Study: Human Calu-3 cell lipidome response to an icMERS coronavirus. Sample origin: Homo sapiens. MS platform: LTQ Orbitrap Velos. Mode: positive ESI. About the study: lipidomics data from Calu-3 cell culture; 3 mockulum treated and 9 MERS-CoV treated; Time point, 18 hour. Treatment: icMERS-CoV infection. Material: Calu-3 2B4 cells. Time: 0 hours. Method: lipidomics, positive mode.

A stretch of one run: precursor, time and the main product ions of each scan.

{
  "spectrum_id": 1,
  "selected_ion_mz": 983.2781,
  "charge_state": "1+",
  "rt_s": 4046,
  "mz": [430.0912,417.0371,416.0398,415.0366,361.0268,360.0299,359.0293,357.0697,356.0706,355.0714,343.0168,342.0189,341.0182,301.0594,300.0627,299.0623,285.0107,283.0493,282.0525,281.0519,239.0956,225.0430,223.0803,222.0852,221.0849,207.0331,149.0451,147.0661],
  "abundance": [17,23,19,24,36,43,47,38,52,54,41,48,57,26,41,74,24,31,49,95,32,57,18,32,100,18,98,25]
}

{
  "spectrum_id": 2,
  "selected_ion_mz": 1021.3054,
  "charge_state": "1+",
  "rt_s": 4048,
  "mz": [1013.2890,1012.6843,1003.9918,1003.0284,992.8760,985.3021,977.2557,962.7048,961.1850,936.5456,927.8134,858.9555,853.8132,784.1650,743.7584,719.7468,660.7579,659.8243,658.6684,613.5987,612.6994,586.0195,556.6322,525.7920,524.7408,497.5601,496.7298,389.0629],
  "abundance": [12,13,76,100,17,14,13,32,15,13,13,12,14,13,13,14,13,14,18,47,12,12,15,20,37,17,62,17]
}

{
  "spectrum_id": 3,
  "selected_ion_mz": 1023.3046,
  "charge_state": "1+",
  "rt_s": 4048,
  "mz": [1014.8962,1006.0757,1005.1060,991.2943,986.1802,980.7634,978.2715,977.0068,964.7495,963.7868,945.3438,938.6747,915.9241,879.5545,869.1265,867.8591,853.1467,839.8406,769.9115,763.9811,706.6172,694.6553,668.6586,606.3466,604.6362,573.7324,462.3144,400.4349],
  "abundance": [25,99,100,17,11,8,12,14,36,14,14,12,11,11,10,14,10,15,16,16,14,8,8,10,11,21,11,15]
}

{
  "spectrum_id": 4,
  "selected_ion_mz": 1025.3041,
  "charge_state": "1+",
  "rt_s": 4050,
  "mz": [1008.9557,1007.8802,1006.9201,1003.2494,995.0612,989.7937,971.0140,968.0590,965.9848,964.0667,962.9948,951.9267,921.5505,917.7972,912.7693,886.7816,883.9079,882.8101,881.9962,852.8542,826.8503,811.7759,729.6283,644.1454,604.5810,578.5922,339.2696,325.3484],
  "abundance": [32,100,69,8,15,17,8,11,40,31,38,19,8,9,10,8,10,8,19,10,9,10,24,8,12,12,8,15]
}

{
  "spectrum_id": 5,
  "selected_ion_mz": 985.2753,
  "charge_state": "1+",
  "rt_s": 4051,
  "mz": [968.2839,967.1399,677.6202,508.1186,507.1865,506.2051,505.2432,504.2792,434.2097,433.2120,432.1384,431.0887,430.1833,429.2111,416.1387,360.2503,358.1786,357.1133,356.0823,355.1275,344.0891,342.9695,342.0270,284.0904,283.0116,282.0023,281.0817,269.0510],
  "abundance": [24,24,100,15,20,38,25,15,8,18,41,49,28,19,8,8,20,17,14,16,10,12,12,14,29,24,30,8]
}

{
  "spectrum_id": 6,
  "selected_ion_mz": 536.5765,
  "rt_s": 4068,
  "mz": [536.8572,536.8177,536.7823,536.7443,536.7074,536.5780,536.4429,536.4052,536.3686,536.3313,536.2936,536.2557,535.6028],
  "abundance": [1,1,1,1,1,100,1,1,1,1,1,1,34]
}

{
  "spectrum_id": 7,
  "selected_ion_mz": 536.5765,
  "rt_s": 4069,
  "mz": [519.3157,518.5693],
  "abundance": [100,65]
}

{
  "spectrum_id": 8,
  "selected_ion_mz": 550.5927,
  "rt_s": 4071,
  "mz": [533.6440,532.6466,495.3717,301.3569,300.3627,298.3093,296.3414,294.3340,284.3464],
  "abundance": [56,100,11,7,54,16,35,22,17]
}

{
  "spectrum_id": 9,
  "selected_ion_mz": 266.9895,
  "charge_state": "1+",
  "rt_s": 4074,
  "mz": [250.1366,249.2678,248.1965,239.1802,231.1394,225.2230,223.2757,221.2709,220.0547,211.2432,209.1202,207.1623,203.2115,197.0346,189.1531,174.1253,173.1099,171.1745,169.1277,165.1250,153.0695,151.0771,137.1455,126.9919,122.9885,121.0604,111.0278,97.0866],
  "abundance": [10,100,11,12,11,7,3,11,4,6,7,13,4,4,5,4,3,3,25,5,9,6,10,3,14,4,5,4]
}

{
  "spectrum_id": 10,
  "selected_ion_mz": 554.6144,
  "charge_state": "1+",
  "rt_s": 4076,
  "mz": [554.6161,536.6065,535.6028,301.3302,300.3271,298.3389,297.3356,296.3323],
  "abundance": [100,6,24,5,4,5,44,33]
}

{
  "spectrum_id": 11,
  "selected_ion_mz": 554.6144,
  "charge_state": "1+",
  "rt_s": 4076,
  "mz": [535.8320,297.4966,296.5085],
  "abundance": [100,29,25]
}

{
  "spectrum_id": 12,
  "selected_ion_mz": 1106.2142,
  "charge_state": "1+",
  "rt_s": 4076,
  "mz": [555.6174,554.6158,553.6127,552.6100,535.6027,297.3355,296.3321],
  "abundance": [4,43,100,61,3,5,7]
}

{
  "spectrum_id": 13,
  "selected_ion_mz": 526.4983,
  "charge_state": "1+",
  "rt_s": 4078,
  "mz": [507.7274],
  "abundance": [100]
}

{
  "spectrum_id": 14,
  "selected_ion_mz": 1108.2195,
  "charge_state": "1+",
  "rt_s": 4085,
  "mz": [556.6216,555.6188,554.6160,553.6130,552.6099,537.6089,536.6057,535.6018,301.3302,299.3421,298.3387,297.3355,296.3321],
  "abundance": [16,63,100,70,18,5,8,6,3,3,14,27,19]
}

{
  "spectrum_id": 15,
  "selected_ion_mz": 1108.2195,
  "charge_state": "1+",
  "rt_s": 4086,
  "mz": [556.6342,555.6356,554.6652,553.7265,552.7574],
  "abundance": [6,44,100,90,28]
}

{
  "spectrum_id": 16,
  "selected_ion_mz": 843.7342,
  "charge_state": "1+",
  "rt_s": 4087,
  "mz": [826.8535,825.8637,784.8185,783.8681,719.8405,702.8875,697.7843,587.7790,498.5923,497.5760,496.5461,461.3389,185.0260,184.0015],
  "abundance": [6,42,3,3,14,7,4,2,2,3,2,2,4,100]
}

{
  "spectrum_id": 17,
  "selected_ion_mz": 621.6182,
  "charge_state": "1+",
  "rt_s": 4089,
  "mz": [604.6894,603.7173,602.7755,593.8257,592.7566,585.7833,365.3769,347.4203,337.3071,309.3241,297.3092,281.2112,267.2946,263.2298,257.2865,253.2875,239.2180,225.2074,211.2088,197.1634,183.1998,169.0956,165.0919,155.1530,151.1109,141.0923,127.1179,113.0473],
  "abundance": [21,47,23,43,56,8,100,79,10,84,53,28,9,10,13,28,57,42,55,41,37,43,8,38,8,30,19,14]
}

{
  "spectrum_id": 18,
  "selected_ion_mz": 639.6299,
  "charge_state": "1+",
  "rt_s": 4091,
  "mz": [622.7145,621.6828,620.9791,610.1439,593.6789,590.6280,581.6086,579.4857,576.8267,499.5278,466.1448,383.3087,355.3844,339.4149,337.3907,313.3178,301.2676,284.3349,283.2776,282.2742,243.1684,219.1763,202.1362,201.0608,187.0900,172.9908,158.0585,145.1350],
  "abundance": [15,59,9,4,7,3,4,4,3,4,4,3,18,8,3,18,3,5,6,3,4,8,8,100,3,24,5,6]
}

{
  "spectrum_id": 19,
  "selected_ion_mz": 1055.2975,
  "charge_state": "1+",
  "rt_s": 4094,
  "mz": [417.0374,416.0349,415.0377,361.0281,360.0301,359.0291,357.0677,356.0709,355.0707,344.9786,343.0146,342.0179,341.0189,300.0639,299.0621,285.0103,283.0490,282.0508,281.0517,266.9984,239.0957,226.0445,225.0436,222.0851,221.0847,207.0322,149.0453,147.0665],
  "abundance": [14,13,19,14,17,42,37,36,80,11,14,17,49,19,62,32,17,16,75,23,30,11,58,20,100,11,80,15]
}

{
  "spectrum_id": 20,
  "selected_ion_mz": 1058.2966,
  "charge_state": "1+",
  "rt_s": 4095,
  "mz": [417.0355,416.0370,361.0266,360.0295,359.0300,358.0678,357.0685,356.0710,355.0708,343.0162,342.0180,341.0182,301.0594,300.0625,299.0624,287.0074,285.0103,283.0491,282.0520,281.0518,239.0956,227.0396,226.0441,225.0435,223.0813,222.0855,221.0848,149.0451],
  "abundance": [26,19,30,23,36,23,69,49,70,35,31,36,32,30,59,21,34,41,42,74,31,22,22,55,33,35,100,91]
}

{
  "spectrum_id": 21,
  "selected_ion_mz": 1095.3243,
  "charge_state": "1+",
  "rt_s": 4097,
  "mz": [1079.0400,1078.1346,1060.1453,1050.2134,1039.0765,1037.8177,1037.0852,1036.0999,1035.2335,1034.2968,1024.0964,1008.1239,992.7204,902.8690,901.7542,852.9937,772.7792,742.7833,669.8677,647.6707,633.7333,557.4499,492.3157,491.3657,468.3585,450.1958,390.0718,389.2133],
  "abundance": [31,100,8,13,9,14,10,22,7,10,6,14,9,7,10,10,10,6,7,8,9,7,6,21,7,11,14,14]
}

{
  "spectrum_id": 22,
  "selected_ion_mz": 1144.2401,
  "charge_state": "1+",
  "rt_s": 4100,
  "mz": [1136.9625,1127.2535,1103.2504,1087.1205,1085.5865,1072.1484,1071.0438,1028.9923,966.3039,954.0531,893.9070,892.9153,891.8130,806.5807,782.7714,729.8008,674.7424,593.7578,592.7307,554.4405,553.7609,552.7483,532.4793,518.4982,498.4976,490.5131,434.4593,300.2799],
  "abundance": [12,41,8,11,11,7,7,7,6,6,6,11,6,6,11,7,7,75,100,8,61,49,13,23,7,8,6,6]
}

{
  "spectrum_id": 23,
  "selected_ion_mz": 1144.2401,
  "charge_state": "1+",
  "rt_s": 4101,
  "mz": [1126.1403,1101.5378,1084.2449,1032.0737,1003.6231,991.7768,928.8529,920.0923,894.7966,892.7284,891.5837,869.9318,865.9280,848.8655,784.7026,727.8565,697.7227,649.8431,592.6880,590.8438,553.5510,552.6730,550.7344,541.5040,532.4980,530.4440,517.5475,514.0093],
  "abundance": [22,2,4,3,2,5,2,4,3,6,7,3,6,2,3,5,5,2,100,2,6,41,4,3,9,2,2,2]
}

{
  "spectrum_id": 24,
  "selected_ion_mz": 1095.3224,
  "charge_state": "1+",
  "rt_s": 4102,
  "mz": [1083.7260,1078.2943,1077.2279,1062.7548,1059.1033,1048.0992,1038.4172,1037.7471,1037.0178,1036.2427,1009.4048,1008.1815,952.1725,924.0414,910.0217,852.9915,773.7972,772.7534,734.8480,729.4638,690.8367,687.7916,647.8154,552.7764,518.4505,491.5173,490.4330,388.1172],
  "abundance": [15,57,100,13,21,12,18,23,14,43,17,13,16,12,17,13,19,34,24,16,16,23,27,19,26,43,88,23]
}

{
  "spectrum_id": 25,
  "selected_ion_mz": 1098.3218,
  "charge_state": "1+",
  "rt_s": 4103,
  "mz": [1082.6769,1081.2227,1080.2551,1056.8092,1040.2831,1038.9735,1038.0679,1036.0825,1010.9738,1009.9967,954.0119,936.3922,876.6288,832.7047,815.7314,712.8000,633.6710,574.7858,552.7343,464.4810,450.8991,432.4481,426.2668,425.1573,391.1989,390.1411,389.1639,329.0818],
  "abundance": [14,30,100,7,11,26,32,12,8,12,8,10,10,8,9,8,10,15,13,22,7,7,10,8,8,17,8,10]
}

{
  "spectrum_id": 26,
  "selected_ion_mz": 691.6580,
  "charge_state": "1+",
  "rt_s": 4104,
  "mz": [674.7215,673.6951,631.6188,617.7280,599.7433,339.2787,313.2999,265.2469],
  "abundance": [9,100,3,2,4,27,3,2]
}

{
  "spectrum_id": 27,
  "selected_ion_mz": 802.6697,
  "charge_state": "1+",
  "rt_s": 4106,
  "mz": [784.8631,783.8616,759.7194,744.7775,743.6941,661.7726,564.6496,520.5942,183.9923],
  "abundance": [10,5,2,3,4,13,2,25,100]
}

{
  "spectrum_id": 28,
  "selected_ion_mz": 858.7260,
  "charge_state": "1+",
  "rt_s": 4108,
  "mz": [841.8397,840.9117,839.9977,800.7654,799.6845,717.7309,673.7478,186.0318,184.9785,183.9723],
  "abundance": [3,8,4,2,3,100,2,3,13,67]
}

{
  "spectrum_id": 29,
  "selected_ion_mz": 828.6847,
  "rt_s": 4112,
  "mz": [811.7827,810.9249,810.0145,792.8746,785.8143,769.7569,768.9134,687.7064,629.6662,576.5081,546.7583,490.5045,392.4469,184.0205],
  "abundance": [6,11,4,2,3,15,5,8,6,3,2,3,8,100]
}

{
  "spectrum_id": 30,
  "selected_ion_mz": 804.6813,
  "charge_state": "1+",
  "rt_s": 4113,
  "mz": [787.7120,786.8740,785.7613,745.5873,663.6729,619.6907,605.6198,575.6064,561.5454,559.5069,549.5323,547.5220,540.5735,535.6229,533.5838,531.4875,522.5836,521.5577,520.5573,519.4972,507.4749,505.5340,495.4570,184.9196,183.9849],
  "abundance": [10,18,3,3,5,3,22,2,5,5,3,14,4,3,20,2,15,11,6,4,4,3,2,3,100]
}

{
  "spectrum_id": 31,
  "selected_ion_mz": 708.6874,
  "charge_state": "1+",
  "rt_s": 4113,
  "mz": [690.7130,672.6997,630.1053,552.6082,551.3348,482.6628,479.7578,417.1926,396.4210,392.3195,368.3886,345.7912,345.7563,340.3581,322.3477,312.3266,296.3328,294.3163,290.3489,285.1534,186.0769,185.0776,184.0737,146.9836,126.8608,119.0857,111.1168,91.9938],
  "abundance": [100,7,3,16,4,2,2,2,8,2,14,2,2,22,9,9,4,4,2,2,4,10,39,2,2,2,3,2]
}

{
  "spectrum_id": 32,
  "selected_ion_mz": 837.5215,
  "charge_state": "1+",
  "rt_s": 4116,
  "mz": [820.4765,819.2871,778.7630,777.7262,463.4973,461.9772,445.4976,340.0428],
  "abundance": [16,4,8,2,100,2,64,14]
}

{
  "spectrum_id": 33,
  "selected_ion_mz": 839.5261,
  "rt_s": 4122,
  "mz": [822.6000,821.8785,820.7290,796.8799,795.7910,792.6437,781.8100,780.7366,779.7405,778.6628,762.6779,761.8676,754.5192,726.8862,659.8240,656.7554,654.5620,564.7346,465.5510,464.5624,463.5088,447.5196,342.0840,341.1154,340.0327],
  "abundance": [17,18,6,6,6,30,8,100,56,4,18,3,6,2,3,4,6,3,57,25,53,27,9,4,10]
}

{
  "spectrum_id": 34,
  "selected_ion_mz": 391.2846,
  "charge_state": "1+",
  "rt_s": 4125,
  "mz": [373.3569,279.1753,261.1370,166.9760,148.9922,113.0607,71.0193],
  "abundance": [11,94,13,22,100,27,11]
}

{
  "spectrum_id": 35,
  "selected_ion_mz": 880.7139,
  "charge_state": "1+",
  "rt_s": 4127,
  "mz": [863.7513,862.8668,861.9976,845.9388,837.8080,824.7819,823.7944,821.7017,820.7048,819.7515,739.6909,697.7358,675.7518,635.6201,633.7437,625.6138,621.6220,609.6628,607.5566,605.6539,595.5207,594.5859,581.5352,579.6889,535.4927,311.3159,293.2374,183.9917],
  "abundance": [26,5,5,2,4,2,2,98,96,8,6,4,2,7,5,5,3,5,2,5,9,3,3,3,100,8,6,72]
}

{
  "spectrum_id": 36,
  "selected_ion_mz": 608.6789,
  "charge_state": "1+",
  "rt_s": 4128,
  "mz": [608.6716,590.6620,496.2719,357.3931,356.3899,352.3947,342.3651,341.3616,340.3584,338.3788,328.3585,324.3637,312.3243,301.3308,300.3269,298.3103,296.3321,286.3022,285.2992,284.2957,282.3165,97.1017],
  "abundance": [100,4,1,1,12,5,2,13,8,2,1,1,1,1,16,1,7,1,9,9,2,1]
}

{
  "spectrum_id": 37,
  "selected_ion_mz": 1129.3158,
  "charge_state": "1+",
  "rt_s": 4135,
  "mz": [578.6251,552.6088,417.0359,415.0371,400.9859,361.0273,360.0294,359.0293,357.0702,356.0718,355.0707,343.0170,342.0186,341.0182,300.0616,299.0622,285.0101,283.0504,282.0516,281.0515,239.0955,226.0433,225.0435,222.0846,221.0848,167.0555,149.0451,147.0658],
  "abundance": [88,78,14,20,15,20,24,64,21,39,100,19,26,64,19,62,42,14,18,75,36,18,62,17,93,15,84,16]
}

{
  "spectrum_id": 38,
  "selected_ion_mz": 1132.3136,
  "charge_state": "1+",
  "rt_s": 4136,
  "mz": [580.6398,579.6271,553.6118,552.6093,361.0278,360.0311,359.0308,357.0693,356.0722,355.0712,343.0173,342.0178,341.0180,301.0601,300.0626,299.0624,285.0094,283.0490,282.0520,281.0518,239.0949,226.0435,225.0433,223.0817,222.0857,221.0848,149.0453,147.0654],
  "abundance": [61,43,38,78,25,26,40,46,43,60,33,28,51,31,23,39,36,32,28,62,34,23,51,27,32,100,79,22]
}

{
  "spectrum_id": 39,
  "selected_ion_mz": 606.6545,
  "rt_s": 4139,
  "mz": [589.6420,588.6389,551.4832,356.3894,341.4093,340.3779,312.3188,300.3238,298.3622,294.3044,284.2686,282.2733,270.3057,266.3059],
  "abundance": [11,15,2,36,4,100,5,22,3,2,87,2,2,2]
}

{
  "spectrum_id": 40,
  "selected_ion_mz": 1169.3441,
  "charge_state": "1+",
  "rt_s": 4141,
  "mz": [1153.0618,1152.2528,1126.9692,1126.1648,1123.8470,1111.4836,1110.1459,1097.8607,1096.1440,1082.3010,1054.3075,1038.2522,998.0901,981.7942,959.5100,915.0912,913.8448,901.8449,855.0653,838.3407,808.8134,733.8135,580.5279,561.4547,560.4909,552.6007,546.4520,522.7967],
  "abundance": [29,100,41,27,16,37,31,21,22,16,17,24,19,22,19,55,18,17,30,16,29,19,21,42,54,16,15,22]
}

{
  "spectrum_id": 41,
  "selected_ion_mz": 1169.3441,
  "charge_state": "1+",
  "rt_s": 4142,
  "mz": [1152.0482,1151.1207,1137.2191,1134.1775,1133.2906,1125.1167,1110.3257,1109.0753,1107.2178,1099.0071,1084.8378,1067.1125,1012.8466,976.0900,948.8836,913.9435,913.2341,871.8613,831.9164,785.0815,763.8636,652.8217,585.5162,561.4374,560.3684,558.5426,541.5144,319.2014],
  "abundance": [32,57,14,11,13,12,31,53,23,19,19,19,20,11,13,34,34,11,11,22,11,12,17,14,100,12,14,11]
}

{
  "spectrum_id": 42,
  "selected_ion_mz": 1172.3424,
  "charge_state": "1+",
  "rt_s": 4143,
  "mz": [1155.0620,1154.1791,1153.1792,1144.0704,1140.0884,1115.6576,1111.8870,1068.7098,1036.8801,985.1036,978.1095,937.6259,920.5927,919.6921,913.8339,900.8022,823.6520,811.9280,741.3428,620.8169,606.8070,594.5001,590.6840,585.5055,552.5051,491.0309,420.2820,390.0730],
  "abundance": [33,100,14,14,10,17,25,9,18,9,40,20,11,30,10,13,10,11,18,65,44,15,12,11,13,9,9,9]
}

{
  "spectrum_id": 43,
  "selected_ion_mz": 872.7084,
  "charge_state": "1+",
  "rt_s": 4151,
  "mz": [855.8067,854.9407,853.9780,837.9155,813.7329,812.8615,687.7596,645.5804,625.6313,617.5869,602.6679,601.6057,600.6246,599.5658,577.5662,576.5507,575.5906,574.6680,573.5887,572.6230,545.5203,527.5493,526.6627,525.5737,524.5436,523.6074,351.2775,183.9845],
  "abundance": [71,25,4,11,5,6,12,53,3,43,3,13,14,6,5,6,8,5,10,9,39,12,18,18,13,8,12,100]
}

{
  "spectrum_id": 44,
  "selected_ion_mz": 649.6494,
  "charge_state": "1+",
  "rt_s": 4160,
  "mz": [632.6288,631.7596,630.8453,617.6784,614.8311,607.8145,593.4502,590.8896,392.9243,375.4408,374.4617,339.3374,337.3017,297.2841,291.3639,281.2432,267.2443,253.2254,239.1873,211.1089,197.1641,183.1578,179.1402,169.1238,165.1692,155.1143,141.0507,127.1577],
  "abundance": [11,20,4,4,4,10,7,7,6,100,4,13,51,66,6,20,31,39,54,43,37,36,4,30,3,30,23,14]
}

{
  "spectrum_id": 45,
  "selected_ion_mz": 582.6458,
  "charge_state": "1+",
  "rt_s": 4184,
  "mz": [564.3258,563.6099,353.6891,297.9333,296.7970,270.2830,268.7353],
  "abundance": [100,14,13,12,6,2,3]
}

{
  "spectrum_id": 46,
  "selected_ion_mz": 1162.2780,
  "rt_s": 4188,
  "mz": [582.6403,581.7803,580.9889],
  "abundance": [50,100,68]
}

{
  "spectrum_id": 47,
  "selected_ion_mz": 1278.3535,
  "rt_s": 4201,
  "mz": [1261.2509,1259.7916,1245.3496,579.2811,505.2059,504.2010,503.1861,431.1750,430.1472,429.1245,415.0973,370.8994,369.0670,358.9865,357.0930,356.0530,355.0807,343.0229,342.0388,341.0137,326.9642,325.0884,299.1535,283.0329,282.0415,281.0034,266.9734,265.0830],
  "abundance": [9,4,7,5,14,26,35,33,28,79,11,7,4,4,36,48,100,11,11,29,10,14,11,15,10,43,10,4]
}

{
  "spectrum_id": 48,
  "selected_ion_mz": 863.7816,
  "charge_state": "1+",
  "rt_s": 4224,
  "mz": [687.0958,596.7126,578.4504,551.3442,497.7156,384.1638,332.7374,313.2541,265.0956,254.9917,184.0725,175.0634,167.9676,127.9487,106.8736,95.0848],
  "abundance": [55,52,65,55,63,63,55,100,52,57,70,57,59,63,57,80]
}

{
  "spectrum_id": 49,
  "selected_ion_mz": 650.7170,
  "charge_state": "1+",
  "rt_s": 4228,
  "mz": [650.7104,632.7006,631.6959,356.3896,352.3943,342.3647,341.3613,340.3582,338.3788,322.3474,300.3266,296.3317],
  "abundance": [100,1,1,6,2,6,33,28,1,1,7,2]
}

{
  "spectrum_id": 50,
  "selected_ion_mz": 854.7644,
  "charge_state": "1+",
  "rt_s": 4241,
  "mz": [838.8235,838.0707,627.6147,626.6693,610.6757,609.5818,601.5494,600.5720,599.5547,598.5882,597.5790,596.5848,577.6580,576.6564,575.6064,574.5535,573.5691,572.5659,571.5576,570.6224,569.6750,551.5690,550.6973,510.5711,509.5151,312.2571,311.3205,240.3031],
  "abundance": [49,10,4,9,11,6,14,38,43,100,38,4,5,4,7,17,21,39,14,3,4,5,3,71,53,5,4,4]
}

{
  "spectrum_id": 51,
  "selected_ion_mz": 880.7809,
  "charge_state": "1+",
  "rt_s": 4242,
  "mz": [864.9683,863.9567,823.8860,652.6558,627.6309,626.6465,625.6337,624.6271,623.6254,602.6058,601.6157,600.6302,599.6198,598.6321,597.6407,596.6004,579.6699,578.6425,577.6373,576.7545,575.6403,574.6025,573.6107,551.6238,536.6151,184.0995],
  "abundance": [4,5,4,4,8,26,42,71,27,6,15,53,51,100,43,8,5,6,6,6,6,8,4,7,3,4]
}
